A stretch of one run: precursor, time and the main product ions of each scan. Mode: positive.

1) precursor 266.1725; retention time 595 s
over 20%:
249.0591, 225.2400, 221.1640, 209.0500, 165.1211, 146.9890, 142.9930, 135.0650, 133.0151, 123.0460, 121.0630, 109.0730, 107.0890, 98.9491, 97.0530, 95.0500, 92.9420, 85.0350, 83.0520, 81.0190, 69.0260, 56.9611

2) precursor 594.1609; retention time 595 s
up to 5%:
493.9691, 375.7061, 367.0240, 322.8640, 306.1660, 216.0901, 196.1460, 80.9391, 80.0891
5 to 20%:
577.6921, 576.2480, 541.2081, 298.2240, 202.1091, 184.0970, 166.1670, 149.1100, 133.0061, 123.0670, 97.0361, 84.0580
over 20%:
577.1360

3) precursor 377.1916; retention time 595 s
5 to 20%:
359.1721, 302.2791, 206.1161, 202.1750, 164.0341, 139.0190, 121.1290, 107.1320
over 20%:
335.2640, 234.2330, 184.1020, 170.1650, 125.0141, 123.1141, 122.0790, 114.9910, 112.0920, 86.0270, 84.0340, 83.0520, 56.0340, 55.0300

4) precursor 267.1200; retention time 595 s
over 20%:
249.0930, 225.1870, 221.0950, 209.1161, 165.0380, 151.0190, 149.0470, 137.1380, 135.1351, 133.0670, 123.1220, 121.1380, 109.1000, 98.9900, 97.1060, 95.0720, 85.0780, 83.0920, 81.0191, 68.9951, 57.0201, 54.9231

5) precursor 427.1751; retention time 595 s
up to 5%:
391.7770, 384.8030, 250.0981, 184.1770, 167.0370, 159.0240, 149.0630, 97.0930, 84.0770
5 to 20%:
355.9360, 216.0851, 202.1290, 143.0861, 123.1141, 121.1360, 81.0930, 71.0611, 57.0230
over 20%:
203.1030, 185.0930, 139.0981

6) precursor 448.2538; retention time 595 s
up to 5%:
362.0100, 281.1060, 81.0790
5 to 20%:
279.0150, 267.0601, 150.0201, 148.9770, 147.0090, 134.0871, 129.0320, 123.1451, 120.0731, 117.1180, 111.0840, 107.1210, 99.0061, 85.0111, 69.0360
over 20%:
151.0410, 135.0611, 133.0891, 119.1500

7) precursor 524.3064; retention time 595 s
over 20%:
506.3150, 488.2971, 474.3231, 464.1270, 443.2440, 383.3711, 358.8670, 328.3770, 324.1790, 202.0660, 184.0370, 169.0050, 167.1101, 130.9170, 123.1190, 113.0800, 109.0281, 101.1361, 99.0101, 81.0320, 72.9520, 69.0711

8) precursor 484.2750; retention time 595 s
over 20%:
466.2500, 450.8580, 385.3250, 342.3701, 341.9741, 285.1581, 273.1771, 228.1680, 202.0910, 184.0440, 182.0360, 132.9650, 124.1001, 123.1300, 102.0420, 101.0721, 100.1010, 97.0801, 83.9941, 81.1160, 68.9820, 56.9401

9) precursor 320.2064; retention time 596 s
over 20%:
303.1460, 302.2570, 225.8210, 202.0971, 164.9720, 143.1420, 137.0001, 127.1151, 125.1341, 123.0560, 120.9840, 113.1360, 109.0291, 102.0131, 100.9751, 99.0230, 97.0670, 95.0470, 84.9940, 82.9931, 81.0690, 69.0070

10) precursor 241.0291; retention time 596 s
over 20%:
223.0480, 213.1670, 198.9950, 195.1421, 185.1870, 181.0560, 149.0330, 135.1730, 123.0541, 121.1230, 111.0750, 109.0890, 107.0401, 105.0160, 97.0841, 95.0670, 92.9810, 83.0691, 81.0350, 68.9841, 56.9281, 55.0061

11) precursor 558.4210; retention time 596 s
5 to 20%:
425.6971, 215.2481, 183.0130, 132.1091, 131.0411, 101.0880, 96.9760, 84.0530, 81.0200, 70.9141
over 20%:
540.2440, 487.3710, 343.1700, 216.0181, 175.1190, 123.1141, 119.0571, 117.1450, 115.0190, 111.1511, 99.0261, 58.8940

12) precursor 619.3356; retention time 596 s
5 to 20%:
556.3560, 543.6320, 512.3110, 418.7491, 325.1330, 284.1180, 269.0980, 255.0320, 203.1200, 133.0330, 118.9271, 100.0651, 84.0510, 82.9491
over 20%:
601.4320, 583.3101, 419.2801, 405.1610, 383.3410, 202.0910, 135.9601, 123.1651

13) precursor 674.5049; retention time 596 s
5 to 20%:
656.9011, 638.6030, 588.6090, 574.4220, 499.3050, 498.9780, 469.4840, 450.4620, 369.2630, 356.1530, 350.4321, 314.0920, 299.2461, 291.0710, 202.0990, 184.1690, 124.0530, 97.0890, 83.0920
over 20%:
175.0570, 117.0441, 115.1421

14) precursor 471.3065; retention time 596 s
5 to 20%:
454.2120, 453.2201, 424.3280, 411.1570, 331.1370, 324.2220, 302.1381, 267.0230, 216.2421, 202.0840, 193.0750, 184.1490, 170.1290, 144.9730, 132.9671, 124.1590, 119.1251, 84.0270, 81.0531
over 20%:
371.2860, 123.1581, 102.0640

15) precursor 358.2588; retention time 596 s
up to 5%:
295.2680, 277.0861, 239.0900, 221.1400, 144.1420, 123.0831, 81.0581, 57.0381
5 to 20%:
269.1300, 258.2390, 225.1200, 102.0751, 54.9290
over 20%:
99.0561

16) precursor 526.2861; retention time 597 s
5 to 20%:
485.2380, 476.7161, 467.3650, 456.3130, 426.2430, 406.2661, 385.4580, 385.1210, 325.8000, 302.2031, 284.7220, 284.2840, 234.2130, 84.0250, 81.1050
over 20%:
476.3240, 375.8680, 334.7420, 202.1630, 184.1960, 123.1220, 102.0390

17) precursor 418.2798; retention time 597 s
5 to 20%:
173.0781, 141.9250
over 20%:
401.2310, 400.1211, 383.3061, 285.0820, 284.7050, 284.2231, 229.1380, 217.1281, 202.0820, 184.1431, 145.0440, 143.0610, 123.1210, 121.0571, 119.1030, 109.0540, 102.0400, 99.0250, 97.0230, 66.9660

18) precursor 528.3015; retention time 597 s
over 20%:
493.2960, 470.1071, 451.2030, 327.2180, 285.1750, 245.0031, 202.1710, 184.0510, 123.0670, 121.0680, 114.1381, 113.0311, 111.0380, 102.0741, 99.0321, 97.0150, 89.0441, 87.0040, 84.0630, 83.0170, 80.9920, 58.9840

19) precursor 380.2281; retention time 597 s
5 to 20%:
233.0050
over 20%:
362.0320, 306.2120, 264.2130, 215.8571, 202.0620, 192.9791, 143.1150, 131.0371, 123.0370, 113.0780, 111.1110, 102.0981, 101.1240, 99.0401, 96.9971, 84.0720, 82.9880, 81.0520, 73.9810, 71.0521, 56.8900

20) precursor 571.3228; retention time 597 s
5 to 20%:
526.0311, 510.8231, 498.7830, 485.2440, 476.5200, 376.3540, 339.2220, 335.3050, 331.2251, 326.9740, 324.1870, 309.1620, 216.1410, 144.0340, 133.0310, 124.0050, 121.1410, 81.0461
over 20%:
371.1371, 357.1520, 202.1501, 123.0440

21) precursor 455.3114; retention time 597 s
5 to 20%:
381.0420, 325.3161, 267.1220, 265.1311, 228.1390, 212.9720, 143.0400, 80.9940
over 20%:
437.2820, 367.2540, 231.1511, 208.9881, 202.0351, 195.0611, 193.0380, 133.0721, 123.0960, 121.0561, 119.0400, 102.0520, 86.0481, 84.0880

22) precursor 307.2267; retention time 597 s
over 20%:
289.1130, 271.1200, 261.1620, 251.1120, 247.0150, 243.2850, 233.1221, 212.9841, 189.1250, 165.0290, 149.0960, 143.0421, 133.0501, 123.0150, 121.0370, 111.0561, 99.0610, 95.0550, 83.0731, 81.1061, 68.9960, 56.9980

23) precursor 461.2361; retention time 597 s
5 to 20%:
301.0240, 247.1510, 246.0651, 241.0140, 239.0380, 225.0880, 221.1090, 216.0060, 202.0990, 181.0190, 166.9570, 162.9131, 146.9770, 124.0670, 119.0470, 80.9911, 68.9590
over 20%:
255.0830, 227.0470, 148.9890, 133.0571, 123.0520

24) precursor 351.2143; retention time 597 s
5 to 20%:
334.7640, 324.2580, 317.9740, 302.2820, 301.9520, 284.1210, 245.1360, 228.1080, 145.0260, 101.0441, 85.0960, 62.0120, 57.0150
over 20%:
284.8311, 202.0401, 193.1380, 184.1051, 143.1010, 123.0940, 102.0701, 84.1180, 81.0360

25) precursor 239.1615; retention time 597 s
5 to 20%:
211.0030, 197.0581, 193.1420, 183.0450, 165.0070, 163.0331, 147.0951, 133.1250, 121.0971, 108.9921, 95.0940, 88.9830, 81.0460, 69.0800, 59.0170
over 20%:
221.0690, 179.0310, 123.1050, 105.0061, 91.0620, 72.9730, 56.9720

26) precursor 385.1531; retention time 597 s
5 to 20%:
331.0031, 298.9960, 282.9521, 181.1161, 169.0101, 150.9651, 143.0700, 90.9840
over 20%:
301.0590, 297.1220, 255.1150, 241.0520, 239.0130, 227.0400, 225.9641, 225.0580, 223.0470, 221.0430, 167.0590, 149.0500, 123.0741, 72.9930

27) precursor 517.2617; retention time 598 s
over 20%:
476.5181, 464.1470, 385.2290, 334.8351, 318.2021, 285.2300, 284.7080, 269.0831, 255.0820, 239.0891, 225.0360, 221.0560, 211.1450, 202.0650, 197.0220, 195.1080, 193.2130, 184.0590, 137.0000, 123.0030, 119.1490, 102.0790

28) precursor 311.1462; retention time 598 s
up to 5%:
253.1280, 223.1181, 202.1521, 162.9470, 149.0930, 144.9120, 137.1091, 121.1480, 84.9540, 81.0770
5 to 20%:
293.1591, 251.0730, 226.9801, 165.0560, 147.0630, 123.1100, 91.0540, 72.9891, 57.0300
over 20%:
239.0381, 225.0800, 221.0470

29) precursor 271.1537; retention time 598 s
over 20%:
253.1830, 229.0950, 225.0730, 213.1711, 211.1870, 197.1130, 183.0710, 171.0800, 168.9660, 159.0291, 152.9660, 147.0891, 145.1120, 131.0901, 123.0451, 121.1080, 109.1080, 97.0940, 95.0691, 83.0500, 81.0390, 56.9730

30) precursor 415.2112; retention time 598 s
up to 5%:
345.1581, 228.1980, 143.1581, 140.1180, 100.0990, 72.9890
5 to 20%:
398.2621, 345.9350, 284.1880, 176.1080, 158.9740, 135.1020, 111.1270, 102.0020, 99.0220, 90.9860, 81.0791
over 20%:
216.1030, 202.1520, 123.1001, 120.1431, 119.1121

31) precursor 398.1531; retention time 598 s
up to 5%:
254.9000, 206.1291, 193.1050, 143.1580, 99.1221, 97.0911, 84.9940, 68.9770, 56.9300, 54.9840
5 to 20%:
380.1950, 303.1181, 279.1031, 216.1110, 202.1251, 184.0961, 172.2160, 142.0060, 123.0990, 100.0051, 81.0020
over 20%:
253.0260

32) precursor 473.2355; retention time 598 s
5 to 20%:
456.0740, 446.0810, 281.0150, 202.0801, 197.1071, 165.0051, 136.9520, 83.9091, 81.0481
over 20%:
455.1130, 334.8421, 267.0680, 259.0240, 255.1280, 217.0871, 216.1011, 193.1060, 184.1931, 133.1420, 123.0581, 119.1531, 102.1260

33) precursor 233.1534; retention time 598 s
over 20%:
215.0300, 205.0020, 191.0090, 187.1160, 177.1070, 175.0940, 173.1260, 159.1470, 149.1030, 145.0011, 133.0520, 131.1300, 120.9871, 119.0550, 117.0900, 106.9880, 105.0960, 96.9211, 94.9900, 81.0000, 56.9000, 54.9950

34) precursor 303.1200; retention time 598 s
5 to 20%:
216.1790, 135.0250, 121.1020, 95.0580, 85.0191, 66.9900
over 20%:
285.2540, 257.2471, 203.1120, 202.1530, 184.1850, 144.9810, 124.1011, 123.1301, 103.0990, 102.1031, 100.0291, 99.0410, 84.0801, 81.1001, 57.9580, 56.9530

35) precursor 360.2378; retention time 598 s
5 to 20%:
342.0910, 271.2060, 228.2281, 133.1021, 109.0801, 96.9270, 84.1030, 59.9861
over 20%:
260.1440, 216.0500, 202.0361, 163.0440, 159.0040, 143.0570, 123.1010, 115.0620, 101.9781, 101.0720, 100.0691, 99.0041, 84.9940, 81.0501

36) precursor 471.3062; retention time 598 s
5 to 20%:
455.0740, 446.1701, 439.6750, 412.1871, 385.1730, 371.1970, 302.0490, 284.2740, 234.2480, 184.2060, 103.0440, 101.0170, 81.0090
over 20%:
372.2190, 285.2580, 258.1820, 216.0981, 202.1990, 132.9890, 123.0301, 119.0820, 102.1030

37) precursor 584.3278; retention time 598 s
5 to 20%:
486.2780, 485.3680, 427.1731, 335.6960, 326.2220, 298.1940
over 20%:
534.4180, 477.3080, 476.8430, 433.7390, 376.7120, 376.2360, 335.1660, 285.2330, 284.1790, 217.0981, 216.1091, 202.1301, 184.1520, 123.1180, 102.0510, 84.0660

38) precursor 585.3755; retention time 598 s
5 to 20%:
486.2931, 386.1221, 325.2150, 284.7940, 175.0401, 98.9920, 81.1151
over 20%:
372.1520, 371.1900, 285.2590, 284.0680, 217.1340, 216.0670, 203.1120, 202.0870, 184.0961, 123.1220, 117.0630, 102.0631, 97.1201, 87.0460, 69.0170

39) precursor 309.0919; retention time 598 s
5 to 20%:
263.0730, 251.1680, 249.1000, 235.0820, 212.9581, 207.1250, 164.9550, 163.0051, 149.0730, 147.0080, 145.0510, 137.1500, 127.0970, 121.0581, 117.0400, 111.1030, 95.1010, 81.0290, 56.9881
over 20%:
291.2100, 123.0240, 58.9021

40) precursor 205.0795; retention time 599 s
over 20%:
164.9760, 164.0510

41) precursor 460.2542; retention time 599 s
5 to 20%:
300.0941, 299.0450, 240.0251, 239.0380, 226.0900, 225.2740, 224.9360, 222.0440, 220.9510, 202.0940, 167.8461, 167.0550, 158.9860, 149.0130, 132.9940, 102.0831
over 20%:
460.2480, 360.2130, 246.0970, 216.1250, 123.0880, 118.9591

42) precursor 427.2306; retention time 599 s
up to 5%:
355.9141, 250.2000, 203.8160, 184.1600, 167.0370, 157.1230, 149.0840, 97.0910
5 to 20%:
216.1140, 202.1920, 143.1111, 123.1190, 121.0591, 81.0591, 71.0530, 57.0311
over 20%:
203.0811, 185.1691, 139.0820

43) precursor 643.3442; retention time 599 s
up to 5%:
625.2900, 583.1060, 502.7710, 325.7340, 241.9920, 179.0800, 97.0140, 94.9780
5 to 20%:
543.2950, 455.3180, 382.1120, 260.0941, 202.0821, 184.2350, 115.0291, 102.1050, 84.0280, 81.0311
over 20%:
643.3480, 429.2700, 216.0591, 123.1290

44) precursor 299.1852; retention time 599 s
up to 5%:
195.0700, 107.0170, 84.9911, 83.0480, 68.9960, 56.9061
5 to 20%:
165.0260, 164.0080, 163.0060, 135.0550, 117.0701
over 20%:
281.0911

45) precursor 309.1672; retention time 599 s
5 to 20%:
291.2031, 281.1890, 263.1470, 251.0860, 235.1840, 213.0730, 175.0941, 163.0500, 145.0480, 135.0600, 132.9951, 127.0810, 121.1170, 117.0400, 111.1290, 109.1070, 107.1201, 97.0910, 95.0460, 56.9911
over 20%:
123.0700, 58.9940

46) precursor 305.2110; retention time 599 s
5 to 20%:
269.2040, 259.2710, 245.1220, 203.2300, 202.1500, 171.0700, 165.0700, 149.1330, 143.1700, 121.0490, 118.9980, 112.9970, 112.1000, 111.1040, 109.0990, 102.0240, 95.1230, 69.0580
over 20%:
305.2111, 287.2380, 164.0051, 123.1111

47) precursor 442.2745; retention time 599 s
5 to 20%:
242.1270, 216.9491, 202.9980, 159.0510, 124.1421
over 20%:
392.3300, 335.0230, 285.1650, 284.7410, 284.2480, 250.2260, 228.0620, 216.1840, 202.1091, 184.2211, 143.0140, 123.1230, 102.0151, 99.0201, 84.0380, 81.0451, 58.9300

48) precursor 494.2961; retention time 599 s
5 to 20%:
334.7550, 294.2040, 260.0840, 216.0580, 185.0121, 115.0640, 111.1310, 84.0930
over 20%:
476.3960, 476.0310, 460.5331, 284.9671, 202.0040, 184.0450, 124.0681, 123.0680, 113.0300, 102.0890, 100.9510, 99.0271, 96.9770, 95.0631

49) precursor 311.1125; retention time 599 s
up to 5%:
226.9391, 143.1520, 111.0571, 98.9791, 95.0370, 83.0021, 81.0310, 68.9760, 56.9830
5 to 20%:
293.1300, 265.0301, 251.1270, 223.1640, 165.0040, 162.9600, 146.9570, 123.1170, 73.0460
over 20%:
239.0730, 225.0100, 221.0670, 91.1011

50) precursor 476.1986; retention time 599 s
over 20%:
461.2080, 383.7390, 372.0310, 302.0830, 301.0280, 298.1220, 285.2640, 284.7330, 284.2230, 241.1391, 227.0910, 225.1670, 222.9620, 222.1021, 215.9941, 202.1100, 184.1381, 168.9840, 167.0640, 149.0240, 123.1510, 84.0400

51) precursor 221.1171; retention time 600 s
up to 5%:
209.0850, 93.0740, 72.9540
5 to 20%:
177.0690, 91.0290
over 20%:
148.9630

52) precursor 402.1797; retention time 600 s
5 to 20%:
329.2331, 295.0790, 227.1010
over 20%:
314.0261, 300.0121, 296.1380, 258.1510, 255.0630, 240.1010, 238.9991, 226.0860, 225.0130, 222.0311, 221.0940, 202.0641, 197.0930, 166.9700, 148.9850, 123.1470, 102.0940, 100.1340, 99.0321

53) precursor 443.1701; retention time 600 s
5 to 20%:
425.1931, 355.1560, 311.0780, 299.1080, 284.8560, 255.1660, 237.1460, 202.1020, 197.0350, 162.9931, 156.0900, 146.9920, 101.9771, 81.1070, 74.0001
over 20%:
238.9650, 221.0661, 166.9910, 149.0040, 133.0681, 123.0370, 119.1490

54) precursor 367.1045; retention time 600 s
up to 5%:
335.2121, 279.1460, 193.1500, 170.0650, 166.1180, 145.0400, 132.9680, 121.0360, 109.0061
5 to 20%:
349.2590, 307.0610, 293.0400, 243.8940, 225.8831, 202.1440, 143.1140, 123.0550, 101.9720, 84.0480, 81.0750, 58.9690
over 20%:
203.0620

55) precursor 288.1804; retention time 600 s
5 to 20%:
271.1000, 270.2000, 253.0840, 229.2590, 169.0580, 156.1491, 152.9680, 137.1160, 127.1410, 121.1470, 113.1151, 94.9681, 83.0511, 81.0381, 72.0670, 69.0421, 60.0270, 56.9601
over 20%:
197.0531, 123.1450, 84.9871, 74.0051

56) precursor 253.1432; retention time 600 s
over 20%:
235.1860, 211.1520, 207.1981, 197.1550, 193.2491, 182.1270, 179.0640, 175.0651, 159.0580, 145.0450, 141.0031, 133.0460, 123.0971, 121.1180, 109.0061, 107.0660, 98.9481, 95.0110, 83.0760, 81.0340, 68.9490, 56.9491

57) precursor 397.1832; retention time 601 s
over 20%:
351.2540, 339.1111, 323.1400, 309.1221, 305.0560, 297.1620, 267.0661, 222.9400, 217.1280, 210.9221, 209.1200, 195.0680, 193.0470, 177.0450, 173.0730, 136.9770, 123.0580, 121.1270, 111.0250, 107.0731, 83.0360, 80.9930

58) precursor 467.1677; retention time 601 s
5 to 20%:
448.9850, 393.1910, 347.1251, 285.1790, 268.9090, 249.9921, 245.2041, 219.0521, 201.8830, 182.1610, 166.1810, 134.9940, 102.0960, 83.0430
over 20%:
411.0860, 394.1941, 355.0760, 337.0440, 184.0840, 181.0900, 123.1281, 84.0840

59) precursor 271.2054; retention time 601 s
5 to 20%:
155.0250, 83.1130
over 20%:
253.1360, 228.9930, 225.1120, 213.1440, 211.1420, 197.1770, 183.0690, 171.0741, 169.0530, 159.1350, 157.0920, 145.0811, 142.1150, 123.0370, 121.0890, 109.0071, 95.0001, 93.0520, 81.0970, 56.9520

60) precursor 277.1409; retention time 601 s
5 to 20%:
259.0990, 249.1510, 217.1431, 203.0300, 193.0631, 175.0710, 171.0541, 159.0740, 148.9140, 147.0231, 137.0650, 133.1030, 123.0540, 109.0280, 95.0290, 81.0830
over 20%:
235.2231, 221.0680, 164.9641, 161.1540, 157.0040, 56.9851

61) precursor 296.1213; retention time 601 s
up to 5%:
279.0790, 252.7760, 239.9951, 222.0661, 209.9550, 70.0110, 59.0460, 58.0450
5 to 20%:
278.1650, 253.1740, 228.0090, 226.9760, 221.1741, 91.9940, 87.0210, 74.0210, 57.0141
over 20%:
296.1170, 225.9910, 224.9850, 90.9710, 72.9581

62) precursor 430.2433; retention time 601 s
up to 5%:
218.1120, 217.1631, 216.0990, 184.0900, 146.9590, 108.0750, 102.0590, 98.9370, 80.9301, 69.0010
5 to 20%:
414.3160, 202.0621, 136.0361, 133.0891, 123.0721, 118.0840, 117.0210, 111.0880, 107.0091
over 20%:
135.0650, 120.0910, 119.0630

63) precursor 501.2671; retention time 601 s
over 20%:
483.2890, 454.1580, 441.0620, 401.1081, 327.1141, 313.0560, 311.0600, 295.2210, 255.2050, 253.0711, 237.1470, 235.0791, 197.0011, 195.0380, 184.1250, 181.0390, 137.0220, 132.9861, 123.0300, 102.0611, 74.0780, 59.0120

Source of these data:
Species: Homo sapiens
MS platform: Orbitrap Eclipse
Preparation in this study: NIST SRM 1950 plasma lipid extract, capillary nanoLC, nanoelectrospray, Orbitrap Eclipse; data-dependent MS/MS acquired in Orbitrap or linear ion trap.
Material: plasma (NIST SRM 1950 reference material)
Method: MS/MS in quadrupole linear ion trap
Study: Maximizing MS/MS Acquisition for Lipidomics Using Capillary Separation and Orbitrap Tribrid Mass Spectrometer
